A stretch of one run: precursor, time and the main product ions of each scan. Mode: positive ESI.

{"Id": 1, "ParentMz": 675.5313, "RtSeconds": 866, "mz": [673.562,657.406,657.182,641.303,617.397,607.068,605.303,601.303,595.554,595.422,592.269,571.335,569.396,556.292,555.321,545.209,542.366,541.258,533.491,511.241,505.121,501.990,469.022,436.334,434.022,433.053,421.085,419.994,419.101,418.794,391.021,388.985,349.957,321.147,264.834,217.897], "int": [11,7,8,8,10,7,11,11,9,12,11,10,8,65,100,14,10,45,12,16,27,8,28,24,9,17,7,27,9,34,22,12,11,10,26,10]}

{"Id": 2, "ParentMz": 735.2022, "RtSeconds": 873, "mz": [733.334,717.367,692.553,677.210,675.304,655.146,654.526,654.230,652.569,647.459,635.459,616.397,615.492,589.242,566.272,565.178,556.772,548.170,543.428,537.074,534.180,519.116,492.897,481.584,477.212,469.146,455.084,453.140,435.116,414.869,395.209,380.084,358.928,349.053,330.959,234.865], "int": [6,33,10,7,26,14,28,100,16,20,11,39,5,7,21,10,18,44,9,19,13,31,7,12,6,5,20,15,18,7,9,13,14,7,7,6]}

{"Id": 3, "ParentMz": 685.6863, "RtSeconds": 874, "mz": [683.399,667.526,666.552,649.555,649.368,641.209,640.303,639.334,628.368,621.334,615.303,604.240,601.403,588.147,572.340,571.493,571.177,557.022,545.432,531.272,515.192,505.116,499.178,489.334,442.022,428.116,425.241,404.995,389.177,356.989,343.116,341.118,307.928,297.054,264.866,230.834], "int": [36,21,4,13,4,10,4,8,5,6,6,5,9,11,16,16,7,4,11,6,100,16,8,6,15,6,10,48,4,4,7,8,6,12,11,9]}

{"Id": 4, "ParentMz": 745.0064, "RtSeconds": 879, "mz": [742.398,676.240,675.426,675.240,666.392,665.306,664.698,664.388,663.351,662.397,608.268,607.897,607.330], "int": [4,25,5,9,14,17,4,100,55,5,11,4,10]}

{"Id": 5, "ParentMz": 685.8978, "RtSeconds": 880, "mz": [684.021,667.378,666.555,654.334,653.244,642.240,640.178,637.272,633.272,631.334,627.333,597.282,572.085,555.520,545.241,515.506,515.303,513.082,512.205,506.398,493.021,482.397,474.834,458.084,430.959,418.862,404.990,384.774,372.959,330.990,318.084,311.334,303.022,299.021,266.178,194.990], "int": [13,78,21,75,84,10,34,94,53,30,15,26,23,14,49,12,64,16,13,39,27,61,82,56,31,12,57,100,27,21,57,28,18,13,46,70]}

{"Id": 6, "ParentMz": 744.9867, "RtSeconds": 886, "mz": [666.382,665.369,664.388,663.371,608.337,607.428,607.203], "int": [3,13,47,100,9,2,15]}

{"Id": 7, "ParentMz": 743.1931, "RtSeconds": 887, "mz": [664.359,663.939,663.342,608.239,607.255,449.023], "int": [33,2,100,11,11,2]}

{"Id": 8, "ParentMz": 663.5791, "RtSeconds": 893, "mz": [647.304,628.365,621.428,611.334,609.334,608.274,607.279,591.210,581.157,580.127,553.249,552.623,552.195,551.749,551.236,550.803,549.179,546.178,543.177,520.179,519.087,518.178,496.179,495.217,490.179,481.959,410.993,401.990,382.928,355.107,293.928,291.209,227.037], "int": [3,4,9,5,3,37,100,2,13,15,4,6,37,4,81,7,5,2,5,5,4,4,5,10,2,5,3,2,4,3,4,2,11]}

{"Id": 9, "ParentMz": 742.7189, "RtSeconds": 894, "mz": [665.272,664.392,663.390,625.397,609.148,608.263,607.209,585.272,555.460,489.178,467.928,457.178], "int": [2,42,100,3,2,10,20,3,4,5,4,2]}

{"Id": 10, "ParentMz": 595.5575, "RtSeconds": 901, "mz": [580.241,579.430,579.208,578.428,577.147,567.241,564.487,551.253,536.291,521.459,520.454,515.147,514.615,510.055,509.210,482.017,468.896,452.083,445.398,433.208,427.728,395.273,395.050,381.078,367.273,341.104,323.210,320.053,312.864,311.272,310.022,294.918,283.053,249.959,229.115], "int": [100,40,10,60,27,36,45,75,2,21,5,20,40,37,36,9,24,15,47,10,40,40,5,49,26,4,30,42,10,22,82,3,39,42,22]}

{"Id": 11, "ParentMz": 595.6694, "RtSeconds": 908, "mz": [592.426,579.296,576.397,557.092,549.192,548.209,547.280,535.178,527.461,520.084,519.312,516.239,515.269,514.838,512.991,508.958,480.209,475.020,465.397,463.241,433.117,427.024,423.285,411.053,393.084,382.210,317.053,289.021,269.928,268.021,259.866,250.928,248.897,242.866,229.802,175.022], "int": [27,100,14,17,34,30,72,18,11,12,35,7,33,18,15,7,32,8,21,21,9,23,8,34,19,52,28,18,26,11,33,20,26,18,7,17]}

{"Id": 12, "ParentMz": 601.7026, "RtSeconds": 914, "mz": [584.336,583.448,547.241,546.241,545.299,526.178,487.173,461.451,460.275,459.192,365.043,350.835,350.112,348.994,334.085,332.991,320.957,318.865,249.897,249.053,205.835], "int": [2,3,2,3,9,2,2,3,8,16,6,4,16,100,3,3,4,2,3,5,2]}

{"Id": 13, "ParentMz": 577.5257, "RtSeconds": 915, "mz": [561.399,560.241,559.240,548.303,541.368,519.273,496.209,495.075,494.360,494.022,487.304,463.243,449.040,448.053,418.930,414.209,392.959,365.898,354.272,353.022,348.053,325.147,318.960,318.147,299.147,294.897,254.001,253.021,237.021], "int": [3,9,13,2,3,5,3,7,7,5,3,4,6,6,4,3,2,5,4,2,3,5,4,3,4,3,17,100,3]}

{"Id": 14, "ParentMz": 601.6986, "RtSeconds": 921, "mz": [587.460,583.222,557.554,545.328,544.897,543.259,517.021,484.278,471.959,471.168,460.200,459.116,453.272,451.114,420.928,416.022,414.988,401.022,384.991,373.054,363.741,360.115,350.073,348.961,347.022,334.865,312.959,309.116,305.145,247.209], "int": [5,13,15,4,9,6,3,5,5,8,4,5,6,2,3,5,4,5,3,8,10,4,15,100,3,2,4,5,3,11]}

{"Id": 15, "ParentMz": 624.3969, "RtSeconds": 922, "mz": [622.559,622.352,607.522,606.209,596.335,592.554,579.152,576.369,569.084,566.210,555.491,549.303,548.335,547.586,547.383,547.086,537.272,519.311,509.966,465.304,463.366,453.147,449.240,447.022,421.147,408.991,397.084,358.897,326.927,301.995,283.084,282.022,242.895,214.864,200.118,170.864], "int": [25,59,56,51,48,75,100,35,21,25,26,55,98,19,39,39,43,77,24,16,51,40,12,22,35,25,34,29,14,11,46,23,14,12,85,16]}

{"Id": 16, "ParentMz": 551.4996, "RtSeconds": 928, "mz": [534.969,533.991,532.322,519.239,504.704,495.084,490.084,468.022,465.189,464.959,436.923,424.932,402.991,356.084,342.968,311.209,301.776,298.159,293.210,287.053,283.158,270.237,227.052,214.927,198.958], "int": [22,30,30,5,2,11,11,18,3,10,2,15,10,14,23,10,26,100,8,16,36,3,4,8,4]}

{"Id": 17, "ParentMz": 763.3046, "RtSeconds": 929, "mz": [761.493,761.375,746.907,746.428,730.023,728.302,717.397,683.129,682.401,681.157,660.240,644.460,644.208,643.349,632.397,631.365,591.635,552.710,548.272,531.304,519.147,500.052,496.486,490.959,460.022,409.959,349.369,337.115,308.023,304.173], "int": [19,27,52,36,48,11,37,72,100,42,14,5,16,59,21,11,3,17,33,40,17,10,6,37,78,26,23,36,14,4]}

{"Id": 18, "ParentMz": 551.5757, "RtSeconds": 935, "mz": [549.468,533.209,532.398,532.018,521.303,503.303,473.867,469.084,465.119,454.208,446.150,444.961,436.313,421.928,337.960,312.083,299.287,299.114,298.261,284.834,280.116,267.989,254.147], "int": [19,9,17,4,13,3,40,10,15,4,17,4,33,22,16,4,8,24,100,10,14,6,15]}

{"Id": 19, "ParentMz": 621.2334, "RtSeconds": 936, "mz": [619.357,604.145,603.107,601.401,584.584,583.523,565.084,550.416,540.053,539.239,534.240,533.021,531.341,524.397,510.398,503.302,499.366,487.022,460.522,448.959,445.244,436.991,393.055,360.990,354.366,345.146,333.990,330.990,321.960,307.928,297.021,292.928,292.053,273.021,262.840,241.209], "int": [100,3,7,12,3,3,8,7,4,3,4,5,3,5,5,2,6,3,4,4,10,4,10,12,16,5,8,3,20,9,5,6,4,2,3,6]}

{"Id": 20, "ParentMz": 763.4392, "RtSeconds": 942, "mz": [683.352,682.308,681.366,680.869,561.158], "int": [14,56,100,5,7]}

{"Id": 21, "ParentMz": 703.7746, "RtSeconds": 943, "mz": [701.363,686.366,685.250,668.272,645.510,623.337,622.493,621.471,571.210,570.559,570.213,569.242,547.209,525.156,509.303,480.897,446.178,436.931,434.991,419.982,419.074,418.925,400.866,392.992,389.084,291.022,286.069,284.884,262.949], "int": [6,3,6,3,2,5,3,17,6,2,27,100,5,3,2,4,2,4,3,18,7,54,4,3,3,4,3,4,17]}

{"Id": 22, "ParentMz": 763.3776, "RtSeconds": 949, "mz": [743.504,727.929,721.307,716.461,705.428,700.522,685.301,684.525,684.213,683.490,683.257,683.058,682.333,681.855,681.312,680.210,664.458,662.583,651.304,623.399,611.209,605.990,563.238,563.022,560.996,547.271,546.247,504.085], "int": [20,21,13,4,9,8,3,6,2,10,17,14,100,6,24,16,18,3,7,19,4,6,6,6,19,3,3,13]}

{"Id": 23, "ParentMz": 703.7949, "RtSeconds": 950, "mz": [702.281,685.462,669.897,659.645,657.147,645.647,634.396,621.426,621.224,570.497,570.329,570.154,569.269,561.146,532.240,531.303,503.068,478.896,432.896,419.840,418.964,383.053,375.053,358.960,349.991,285.927,262.928], "int": [26,18,27,8,14,11,10,8,56,5,18,23,100,11,10,28,19,5,10,3,25,7,15,11,27,8,20]}

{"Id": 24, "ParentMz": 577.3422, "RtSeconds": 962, "mz": [575.461,575.204,560.310,560.113,559.275,558.942,558.276,557.402,557.209,541.402,539.581,539.334,535.303,530.084,529.240,503.338,496.272,495.185,494.979,489.149,470.959,462.991,445.147,415.022,414.105,413.242,396.899,390.053,351.178,277.131,272.991,266.960,227.083,225.928,223.897,199.178], "int": [53,100,42,10,30,70,10,14,15,25,13,18,20,18,20,25,19,13,24,10,11,15,27,23,20,10,22,23,9,43,10,29,9,35,15,9]}

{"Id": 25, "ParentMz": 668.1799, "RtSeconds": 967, "mz": [588.298,587.299,586.707,586.358,531.150], "int": [16,79,3,100,3]}

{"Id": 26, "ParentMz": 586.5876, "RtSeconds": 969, "mz": [531.409,531.144,530.180,476.035,475.129,474.136], "int": [9,27,100,4,30,73]}

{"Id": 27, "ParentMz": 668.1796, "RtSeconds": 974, "mz": [648.554,624.366,621.240,601.459,599.116,589.493,589.177,588.331,587.871,587.300,586.249,585.241,557.116,549.585,531.210,495.178,425.052,419.084,409.084,314.928,257.022], "int": [8,3,10,5,4,8,3,22,8,100,41,7,4,3,5,4,3,7,3,5,3]}

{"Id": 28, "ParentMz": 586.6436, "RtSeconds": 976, "mz": [569.370,569.178,568.349,567.660,567.376,551.177,531.444,531.224,530.184,529.275,527.334,526.239,517.178,497.303,476.147,475.111,474.350,474.105,455.023,446.209,391.991,371.054,335.056,310.989,300.959,280.834,270.147,264.959,170.958], "int": [12,9,2,4,10,3,3,15,83,9,6,3,11,3,11,21,7,100,6,11,12,9,13,2,5,12,11,5,4]}

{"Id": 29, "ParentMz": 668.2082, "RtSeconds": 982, "mz": [666.434,648.366,631.395,620.334,589.323,588.303,587.305,586.461,586.250,562.241,557.156,556.994,541.148,517.242,480.022,469.147,434.990,419.051,415.087,393.146,383.114,358.896,354.083,342.991,299.022,286.935,242.897,227.959,198.927], "int": [19,7,2,11,16,2,100,15,17,6,2,15,16,7,12,9,3,11,28,10,3,8,4,12,14,12,6,11,4]}

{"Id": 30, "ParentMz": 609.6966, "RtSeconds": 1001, "mz": [592.712,592.334,552.564,528.066,527.182,526.960,526.209,497.177,493.918,485.271,463.110,450.921,449.084,428.835,395.012,386.020,385.022,381.115,369.053,367.164,366.928,366.115,365.334,328.022,327.145,322.955,321.209,269.896,249.792,227.740,226.991,212.834], "int": [27,25,14,41,20,45,24,11,4,21,5,35,19,19,64,11,83,100,38,7,27,26,19,61,10,10,29,18,2,29,39,26]}

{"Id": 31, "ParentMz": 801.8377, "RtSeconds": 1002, "mz": [796.400,795.523,737.534,735.262,680.458,677.389,662.303,661.773,661.334,641.321,633.866,632.772,621.306,554.678,551.298,544.116,525.616,525.209,516.772,506.272,467.711,467.241,446.959,438.084,437.022,408.907,389.044,381.459,380.022,312.959,272.712], "int": [48,99,45,27,67,46,48,67,35,45,42,30,74,33,31,41,59,29,50,41,29,49,45,31,54,34,28,100,32,33,48]}

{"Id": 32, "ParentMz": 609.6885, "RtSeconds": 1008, "mz": [592.521,591.459,590.334,573.270,571.239,562.429,551.335,529.026,528.804,527.209,526.947,526.178,504.017,463.020,442.926,413.296,410.115,381.080,374.891,371.147,368.241,356.771,353.042,342.989,339.145,312.991,310.990,283.115,264.895,172.928], "int": [36,28,22,16,23,27,23,100,55,81,29,27,11,24,25,57,35,10,7,59,70,43,5,17,18,58,17,56,21,30]}

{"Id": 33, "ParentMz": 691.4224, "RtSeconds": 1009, "mz": [689.510,689.215,675.305,672.991,645.503,645.116,629.303,624.584,623.928,613.182,612.303,610.772,610.151,609.253,608.302,607.295,606.680,603.084,587.428,574.553,573.178,572.332,571.399,571.208,550.334,536.991,528.022,525.147,521.057,496.897,490.984,482.149,476.961,453.303,428.053,282.961], "int": [17,4,3,4,5,3,3,4,4,4,3,4,8,22,15,4,3,3,3,3,3,54,59,100,4,3,6,3,4,3,6,6,7,5,6,4]}

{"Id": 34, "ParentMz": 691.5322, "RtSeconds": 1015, "mz": [672.942,672.242,630.522,611.334,610.335,609.253,608.352,574.711,573.203,572.313,571.704,571.283,545.209,538.866,537.240,527.303,520.241,453.803], "int": [3,2,2,3,12,8,9,3,5,29,4,100,4,3,2,3,2,2]}

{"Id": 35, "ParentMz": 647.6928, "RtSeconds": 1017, "mz": [628.523,625.647,606.233,591.116,589.209,567.247,566.956,566.207,565.456,565.161,563.941,543.152,528.304,528.166,527.209,496.084,484.210,483.112,475.140,464.209,459.366,442.022,441.156,420.054,417.959,406.053,392.959,391.053,385.178,376.022,345.023,283.084,265.022,257.835,240.877], "int": [5,5,4,4,2,8,17,8,4,19,6,7,5,14,100,3,5,2,8,9,2,2,4,2,3,3,4,5,2,3,2,2,4,3,7]}

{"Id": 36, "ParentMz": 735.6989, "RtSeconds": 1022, "mz": [722.491,714.491,694.087,693.272,689.085,656.297,655.364,654.395,653.967,653.776,653.232,652.120,651.481,651.210,617.377,616.353,615.671,615.311,607.459,604.397,601.459,590.146,574.679,573.151,572.335,571.244,535.803,410.867,277.053,259.116], "int": [3,2,2,3,2,3,7,3,4,2,8,3,2,6,11,47,3,100,3,2,3,2,2,3,3,3,3,2,2,3]}

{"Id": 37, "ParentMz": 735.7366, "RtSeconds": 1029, "mz": [718.688,717.469,713.241,679.388,656.053,655.158,654.897,654.404,654.188,653.631,653.344,652.857,651.084,643.272,634.396,631.303,616.320,615.429,612.667,598.085,575.397,567.617,557.305,555.428,538.385,527.303,499.054,481.147,453.084,451.866,435.092,411.147,328.868,326.897,264.897,258.928], "int": [7,11,15,15,4,11,13,4,7,9,5,9,5,4,4,11,51,100,6,10,10,5,6,7,6,4,5,9,4,14,11,12,5,5,7,7]}

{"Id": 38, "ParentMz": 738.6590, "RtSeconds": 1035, "mz": [734.804,722.328,722.150,721.334,708.244,692.929,692.242,655.218,646.210,615.689,599.147,587.932,579.179,577.477,576.391,560.635,560.381,559.483,559.257,558.427,556.459,540.272,525.429,474.664,467.053,459.117,415.866,396.116,356.803,339.022,301.116,300.201,285.866,277.091,276.099,259.103], "int": [4,6,6,4,6,5,8,11,6,8,5,6,4,15,36,8,26,18,28,100,6,5,5,8,4,5,5,5,4,8,7,13,7,16,44,49]}

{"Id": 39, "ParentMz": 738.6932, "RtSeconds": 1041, "mz": [720.082,719.306,691.615,679.126,677.584,676.459,674.061,657.709,655.277,598.647,578.553,577.368,576.420,560.571,560.344,559.419,558.430,547.209,539.335,456.990,396.148,381.084,343.209,340.962,338.190,310.866,310.022,300.186,294.053,278.115,277.118,276.969,276.132,275.938,259.181,258.967], "int": [4,6,7,21,5,6,6,6,4,5,4,15,54,3,16,60,100,12,6,3,5,10,7,10,12,6,8,10,7,10,4,4,21,14,7,28]}

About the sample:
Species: Fungi
Instrument: amaZon X
Study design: Crude extracts of many fungal strains isolated from plant root endosphere were profiled by UPLC-ESI-MS/MS for chemotaxonomy. Each run is a different strain in pure culture.
Preparation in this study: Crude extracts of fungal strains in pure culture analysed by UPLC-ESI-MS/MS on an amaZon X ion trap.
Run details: method: UPLC-ESI-MS/MS, amaZon X; material: crude extract of pure fungal culture; setting: root endosphere isolate
Data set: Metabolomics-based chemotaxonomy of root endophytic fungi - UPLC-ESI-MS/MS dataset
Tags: Endophytes, Fungi
